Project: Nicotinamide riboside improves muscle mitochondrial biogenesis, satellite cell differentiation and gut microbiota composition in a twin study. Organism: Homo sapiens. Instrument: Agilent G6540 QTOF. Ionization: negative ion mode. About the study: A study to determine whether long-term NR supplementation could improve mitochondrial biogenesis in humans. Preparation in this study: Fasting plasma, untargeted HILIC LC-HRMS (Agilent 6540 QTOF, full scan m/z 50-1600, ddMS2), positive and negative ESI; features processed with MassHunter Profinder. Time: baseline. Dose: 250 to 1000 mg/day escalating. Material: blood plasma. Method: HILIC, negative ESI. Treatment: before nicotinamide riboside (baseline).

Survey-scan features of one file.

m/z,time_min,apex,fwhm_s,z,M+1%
739.004,1.45,8.3e2,13,-,-
336.993,1.46,1.3e3,29,-,-
538.993,1.46,1.1e3,21,-,-
444.997,1.46,1.0e3,13,-,-
663.003,1.46,9.9e2,25,-,-
690.999,1.46,9.6e2,20,-,-
312.991,1.46,9.6e2,21,-,-
727.005,1.46,9.4e2,30,-,-
660.996,1.46,9.3e2,7,-,-
805.007,1.46,9.1e2,14,-,-
446.995,1.46,9.0e2,10,-,-
412.997,1.46,9.0e2,18,-,-
288.992,1.46,8.8e2,7,-,-
360.992,1.46,8.5e2,20,-,-
420.996,1.47,1.3e3,32,-,-
426.994,1.47,1.2e3,20,-,-
304.997,1.47,1.1e3,6,-,-
378.996,1.47,9.7e2,5,-,-
608.999,1.47,9.2e2,17,-,-
476.995,1.47,9.0e2,19,-,-
258.998,1.47,8.9e2,7,-,-
643.001,1.47,8.7e2,34,-,-
867.011,1.47,8.4e2,26,-,-
587.002,1.48,1.1e3,37,-,-
598.996,1.48,1.1e3,15,-,-
569.000,1.48,1.0e3,15,-,-
747.006,1.48,9.9e2,18,-,-
597.000,1.48,9.9e2,27,-,-
633.009,1.48,9.5e2,8,-,-
478.990,1.48,8.6e2,16,-,-
749.009,1.48,8.2e2,17,-,-
500.994,1.49,1.3e3,28,-,-
356.991,1.49,1.3e3,4,-,-
338.991,1.49,1.2e3,7,-,-
486.999,1.49,1.2e3,21,-,-
629.001,1.49,1.2e3,42,-,-
384.993,1.49,1.2e3,40,-,-
286.985,1.49,1.0e3,4,-,-
777.003,1.49,1.0e3,19,-,-
575.004,1.49,9.2e2,12,-,-
588.996,1.49,8.7e2,4,-,-
781.014,1.49,8.5e2,9,-,-
709.001,1.49,8.3e2,13,-,-
290.991,1.49,8.3e2,4,-,-
825.000,1.49,8.2e2,10,-,-
346.994,1.50,1.2e3,12,-,-
532.994,1.50,1.2e3,9,-,-
506.997,1.50,1.2e3,21,-,-
522.994,1.50,1.1e3,6,-,-
352.995,1.50,1.0e3,17,-,-
296.686,1.50,1.0e3,2,-,-
735.006,1.50,9.1e2,20,-,-
222.765,1.50,8.7e2,5,-,-
729.004,1.50,8.5e2,10,-,-
831.012,1.50,8.1e2,6,-,-
540.996,1.51,1.1e3,22,-,-
650.998,1.51,9.8e2,29,-,-
182.825,1.51,9.8e2,2,-,-
717.006,1.51,9.4e2,18,-,-
553.001,1.51,9.1e2,10,-,-
375.605,1.51,8.4e2,2,-,-
661.009,1.51,8.3e2,7,-,-
80.916,1.51,8.2e2,3,-,-
482.994,1.52,1.2e3,18,-,-
577.001,1.52,1.1e3,17,-,-
758.999,1.52,1.0e3,15,-,-
683.004,1.52,9.9e2,31,-,-
296.997,1.52,9.8e2,33,-,-
610.999,1.52,9.7e2,10,-,-
416.998,1.53,1.3e3,12,-,-
390.995,1.53,1.3e3,4,-,-
330.995,1.53,8.8e2,5,-,-
410.998,1.53,8.4e2,7,-,-
693.002,1.54,1.1e3,17,-,-
638.999,1.54,8.7e2,26,-,-
236.980,1.54,8.4e2,4,-,-
431.002,1.54,8.2e2,8,-,-
480.993,1.55,1.2e3,6,-,-
606.999,1.55,1.1e3,87,-,-
656.996,1.55,9.9e2,9,-,-
719.012,1.55,8.9e2,7,-,-
552.996,1.55,8.5e2,9,-,-
426.986,1.55,8.3e2,6,-,-
791.002,1.55,8.2e2,33,-,-
268.985,1.56,1.1e3,4,-,-
294.992,1.56,1.1e3,5,-,-
194.104,1.57,1.1e3,3,-,-
314.992,1.57,1.1e3,12,-,-
386.990,1.57,1.0e3,10,-,-
447.000,1.57,1.0e3,9,-,-
439.000,1.57,8.9e2,8,-,-
576.991,1.57,8.6e2,6,-,-
412.991,1.58,9.7e2,9,-,-
274.991,1.58,9.5e2,10,-,-
320.996,1.58,9.2e2,16,-,-
488.990,1.58,8.9e2,5,-,-
368.990,1.59,1.2e3,24,-,-
340.994,1.59,1.1e3,13,-,-
354.992,1.60,1.2e3,26,-,-
841.009,1.60,8.8e2,33,-,-
690.996,1.60,8.4e2,10,-,-
304.991,1.60,8.3e2,7,-,-
544.994,1.60,8.1e2,6,-,-
244.991,1.61,1.1e3,6,-,-
454.994,1.61,1.0e3,11,-,-
524.277,1.61,9.9e2,2,-,-
725.004,1.61,8.5e2,15,-,-
779.000,1.61,8.1e2,34,-,-
259.000,1.62,1.2e3,24,-,-
373.001,1.62,1.0e3,11,-,-
404.996,1.62,1.0e3,15,-,-
490.993,1.62,1.0e3,8,-,-
366.991,1.62,1.0e3,12,-,-
444.995,1.62,8.5e2,10,-,-
679.003,1.63,1.1e3,45,-,-
294.987,1.63,1.1e3,28,-,-
645.001,1.63,9.6e2,31,-,-
657.006,1.63,9.4e2,13,-,-
341.000,1.63,9.1e2,6,-,-
338.992,1.64,1.2e3,11,-,-
669.001,1.64,9.4e2,45,-,-
622.991,1.64,8.5e2,4,-,-
513.001,1.64,8.1e2,8,-,-
334.988,1.65,1.1e3,7,-,-
546.997,1.65,1.1e3,10,-,-
336.990,1.65,1.0e3,10,-,-
372.996,1.65,9.9e2,29,-,-
392.990,1.65,9.7e2,28,-,-
342.993,1.65,9.4e2,3,-,-
765.005,1.65,8.6e2,20,-,-
881.005,1.65,8.6e2,13,-,-
641.002,1.65,8.5e2,8,-,-
442.990,1.65,8.3e2,6,-,-
424.994,1.66,1.1e3,58,-,-
483.001,1.66,1.1e3,4,-,-
481.003,1.66,9.6e2,6,-,-
561.007,1.66,9.2e2,6,-,-
250.993,1.66,8.8e2,12,-,-
348.997,1.67,1.0e3,7,-,-
460.995,1.67,9.2e2,13,-,-
330.995,1.67,8.1e2,4,-,-
350.995,1.68,1.1e3,7,-,-
496.997,1.69,1.1e3,25,-,-
603.001,1.69,9.7e2,24,-,-
576.996,1.69,8.7e2,5,-,-
256.988,1.70,1.1e3,15,-,-
380.989,1.70,8.5e2,7,-,-
715.010,1.70,8.3e2,10,-,-
292.988,1.70,8.3e2,23,-,-
562.994,1.70,8.3e2,4,-,-
757.005,1.70,8.2e2,30,-,-
286.990,1.70,8.2e2,6,-,-
581.003,1.71,1.2e3,16,-,-
396.997,1.71,1.1e3,6,-,-
324.996,1.71,9.3e2,7,-,-
316.992,1.71,8.8e2,8,-,-
627.000,1.71,8.8e2,9,-,-
444.988,1.71,8.5e2,7,-,-
412.996,1.72,1.2e3,27,-,-
598.998,1.72,1.1e3,26,-,-
342.988,1.72,9.5e2,3,-,-
512.993,1.72,8.8e2,7,-,-
350.990,1.73,1.2e3,10,-,-
468.994,1.73,1.1e3,5,-,-
488.997,1.73,1.1e3,10,-,-
579.002,1.73,9.7e2,35,-,-
514.998,1.73,9.7e2,24,-,-
352.987,1.73,9.6e2,6,-,-
476.280,1.73,9.5e2,3,-,-
729.005,1.73,9.0e2,15,-,-
394.991,1.74,1.2e3,12,-,-
312.994,1.74,9.9e2,4,-,-
715.002,1.75,9.2e2,17,-,-
502.998,1.75,8.3e2,5,-,-
666.997,1.76,8.1e2,10,-,-
540.996,1.77,1.2e3,15,-,-
570.998,1.77,9.6e2,50,-,-
698.993,1.77,8.9e2,9,-,-
543.003,1.77,8.8e2,8,-,-
556.996,1.77,8.5e2,18,-,-
901.010,1.77,8.3e2,24,-,-
717.005,1.77,8.3e2,12,-,-
564.993,1.78,1.0e3,6,-,-
478.997,1.78,9.6e2,13,-,-
630.998,1.78,9.2e2,22,-,-
577.004,1.78,9.1e2,23,-,-
444.995,1.78,9.0e2,4,-,-
334.989,1.79,9.1e2,3,-,-
684.990,1.79,8.7e2,5,-,-
813.004,1.79,8.3e2,13,-,-
522.998,1.80,1.0e3,7,-,-
398.992,1.80,9.9e2,9,-,-
468.991,1.81,1.1e3,4,-,-
402.995,1.81,1.1e3,6,-,-
619.005,1.81,1.1e3,17,-,-
467.000,1.81,9.5e2,7,-,-
780.993,1.81,9.3e2,20,-,-
622.999,1.81,9.1e2,20,-,-
673.003,1.81,8.4e2,21,-,-
502.992,1.82,1.1e3,6,-,-
755.004,1.82,8.5e2,17,-,-
761.006,1.82,8.2e2,41,-,-
458.995,1.83,1.2e3,8,-,-
344.982,1.83,1.1e3,6,-,-
592.999,1.83,1.1e3,16,-,-
700.999,1.83,8.8e2,29,-,-
621.003,1.83,8.7e2,6,-,-
572.996,1.84,1.2e3,14,-,-
695.001,1.84,1.1e3,21,-,-
318.990,1.84,1.1e3,10,-,-
512.999,1.84,1.1e3,13,-,-
594.997,1.84,1.1e3,14,-,-
197.068,1.84,1.0e3,2,-,-
506.990,1.84,1.0e3,8,-,-
562.997,1.84,9.6e2,39,-,-
380.996,1.84,8.1e2,11,-,-
528.993,1.85,1.2e3,5,-,-
368.987,1.85,1.2e3,9,-,-
616.998,1.85,1.0e3,10,-,-
649.008,1.85,1.0e3,12,-,-
378.994,1.85,9.9e2,18,-,-
704.999,1.85,9.5e2,38,-,-
781.003,1.85,8.8e2,23,-,-
486.994,1.85,8.8e2,4,-,-
274.992,1.85,8.4e2,7,-,-
452.997,1.87,1.0e3,10,-,-
474.995,1.87,9.8e2,33,-,-
649.002,1.87,9.0e2,23,-,-
686.999,1.87,9.0e2,32,-,-
872.999,1.87,8.3e2,6,-,-
608.991,1.87,8.2e2,6,-,-
350.997,1.88,1.1e3,4,-,-
547.001,1.88,1.1e3,29,-,-
428.997,1.88,1.1e3,35,-,-
226.995,1.88,8.9e2,14,-,-
600.998,1.88,8.5e2,18,-,-
370.996,1.89,1.1e3,21,-,-
388.996,1.89,1.1e3,20,-,-
348.994,1.89,1.0e3,4,-,-
560.997,1.89,9.1e2,7,-,-
461.000,1.89,9.0e2,6,-,-
593.003,1.89,8.7e2,24,-,-
555.000,1.90,1.2e3,13,-,-
468.998,1.90,1.2e3,7,-,-
567.005,1.90,1.0e3,4,-,-
799.005,1.90,1.0e3,21,-,-
302.993,1.90,9.7e2,10,-,-
383.001,1.90,9.5e2,5,-,-
341.004,1.90,9.5e2,8,-,-
627.006,1.90,9.4e2,12,-,-
763.005,1.90,9.0e2,17,-,-
542.996,1.90,8.9e2,17,-,-
334.995,1.90,8.9e2,7,-,-
768.998,1.90,8.1e2,7,-,-
306.998,1.91,1.1e3,10,-,-
737.000,1.91,1.0e3,42,-,-
471.001,1.91,9.7e2,8,-,-
621.002,1.91,9.3e2,6,-,-
360.992,1.91,8.9e2,8,-,-
771.015,1.91,8.8e2,5,-,-
436.998,1.91,8.8e2,4,-,-
284.999,1.91,8.6e2,6,-,-
797.001,1.91,8.6e2,28,-,-
481.000,1.91,8.2e2,7,-,-
615.000,1.92,1.2e3,37,-,-
454.999,1.93,1.1e3,21,-,-
633.003,1.93,1.1e3,10,-,-
384.993,1.93,1.0e3,13,-,-
609.001,1.93,9.7e2,7,-,-
747.003,1.93,8.9e2,31,-,-
278.990,1.93,8.8e2,10,-,-
727.005,1.93,8.2e2,24,-,-
312.995,1.93,8.1e2,11,-,-
420.997,1.94,1.2e3,27,-,-
423.002,1.94,1.1e3,24,-,-
682.999,1.94,9.9e2,23,-,-
332.998,1.94,9.5e2,33,-,-
462.994,1.94,9.2e2,17,-,-
787.003,1.94,8.3e2,48,-,-
793.004,1.95,8.1e2,16,-,-
587.005,1.96,9.9e2,16,-,-
280.990,1.96,8.3e2,4,-,-
530.996,1.97,1.2e3,26,-,-
426.989,1.97,1.0e3,15,-,-
336.988,1.97,9.3e2,14,-,-
538.994,1.97,9.2e2,18,-,-
691.007,1.97,9.1e2,12,-,-
506.998,1.97,9.0e2,14,-,-
755.007,1.97,8.4e2,8,-,-
392.998,1.97,8.4e2,4,-,-
500.999,1.98,1.1e3,23,-,-
482.998,1.98,9.4e2,23,-,-
346.994,1.98,9.3e2,9,-,-
377.095,1.98,9.3e2,4,-,-
597.007,1.98,9.0e2,7,-,-
442.995,1.98,8.8e2,12,-,-
431.002,1.98,8.5e2,6,-,-
689.001,1.98,8.1e2,63,-,-
504.999,1.99,1.1e3,24,-,-
536.997,1.99,1.0e3,31,-,-
540.997,1.99,9.6e2,7,-,-
492.994,1.99,9.3e2,20,-,-
487.001,1.99,8.7e2,9,-,-
661.000,1.99,8.5e2,36,-,-
410.989,1.99,8.1e2,3,-,-
350.992,2.00,1.2e3,23,-,-
480.994,2.00,1.0e3,8,-,-
646.999,2.00,8.7e2,9,-,-
508.989,2.00,8.4e2,9,-,-
468.993,2.01,1.3e3,13,-,-
408.993,2.01,1.2e3,35,-,-
338.996,2.01,1.0e3,14,-,-
616.997,2.01,9.8e2,21,-,-
254.990,2.01,8.7e2,17,-,-
578.997,2.01,8.3e2,13,-,-
452.278,2.02,1.2e3,4,-,-
432.996,2.02,1.1e3,20,-,-
580.996,2.02,1.1e3,22,-,-
400.994,2.02,9.8e2,5,-,-
622.992,2.02,9.3e2,6,-,-
463.000,2.02,8.3e2,5,-,-
582.994,2.03,1.1e3,13,-,-
723.005,2.03,9.8e2,21,-,-
494.995,2.03,8.8e2,46,-,-
611.005,2.03,8.8e2,8,-,-
274.991,2.03,8.8e2,4,-,-
873.015,2.03,8.4e2,5,-,-
262.994,2.03,8.4e2,43,-,-
470.988,2.03,8.3e2,6,-,-
453.000,2.04,1.1e3,3,-,-
280.985,2.04,9.0e2,6,-,-
586.995,2.04,8.3e2,5,-,-
744.997,2.05,9.5e2,6,-,-
677.004,2.05,9.5e2,21,-,-
334.995,2.05,9.3e2,9,-,-
552.998,2.05,9.1e2,33,-,-
566.994,2.05,9.1e2,12,-,-
286.988,2.05,9.0e2,6,-,-
302.989,2.05,8.2e2,13,-,-
743.001,2.05,8.2e2,4,-,-
714.993,2.05,8.1e2,11,-,-
402.999,2.06,1.1e3,10,-,-
697.000,2.06,8.8e2,27,-,-
596.998,2.07,1.0e3,25,-,-
508.997,2.07,9.3e2,10,-,-
436.995,2.07,9.1e2,16,-,-
644.997,2.07,8.3e2,9,-,-
565.000,2.08,9.2e2,20,-,-
380.995,2.08,8.8e2,13,-,-
497.000,2.08,8.7e2,10,-,-
731.004,2.09,9.9e2,23,-,-
654.999,2.09,9.8e2,23,-,-
306.995,2.10,9.3e2,8,-,-
539.001,2.10,8.4e2,4,-,-
486.992,2.10,8.3e2,4,-,-
680.996,2.10,8.1e2,4,-,-
350.989,2.11,1.1e3,6,-,-
603.003,2.11,1.1e3,10,-,-
612.999,2.11,9.8e2,6,-,-
765.000,2.11,9.7e2,31,-,-
476.997,2.11,9.7e2,10,-,-
667.000,2.11,9.5e2,41,-,-
366.994,2.11,9.2e2,14,-,-
394.996,2.11,9.1e2,12,-,-
382.996,2.11,9.1e2,10,-,-
707.001,2.11,8.8e2,7,-,-
450.991,2.11,8.7e2,4,-,-
733.003,2.11,8.6e2,16,-,-
522.996,2.12,1.3e3,28,-,-
502.996,2.12,1.3e3,26,-,-
458.990,2.12,1.1e3,10,-,-
1033.988,2.12,1.0e3,25,-,-
634.998,2.12,9.6e2,22,-,-
476.989,2.12,8.7e2,6,-,-
402.994,2.13,1.2e3,10,-,-
651.004,2.13,1.0e3,20,-,-
717.007,2.13,9.9e2,6,-,-
630.999,2.13,9.7e2,9,-,-
679.001,2.13,8.8e2,25,-,-
371.000,2.13,8.4e2,9,-,-
296.999,2.13,8.3e2,7,-,-
713.005,2.13,8.3e2,7,-,-
430.997,2.13,8.2e2,17,-,-
500.993,2.14,9.7e2,9,-,-
378.996,2.14,9.1e2,45,-,-
719.010,2.14,9.0e2,6,-,-
240.992,2.14,8.8e2,13,-,-
346.990,2.14,8.1e2,6,-,-
548.997,2.15,1.2e3,13,-,-
554.999,2.15,9.9e2,20,-,-
823.005,2.15,8.7e2,19,-,-
446.995,2.16,9.7e2,34,-,-
588.988,2.16,8.9e2,6,-,-
462.997,2.17,1.2e3,19,-,-
416.996,2.17,1.1e3,32,-,-
572.997,2.17,1.1e3,35,-,-
498.998,2.17,1.1e3,25,-,-
504.996,2.17,1.0e3,18,-,-
470.996,2.17,1.0e3,17,-,-
534.994,2.17,8.7e2,9,-,-
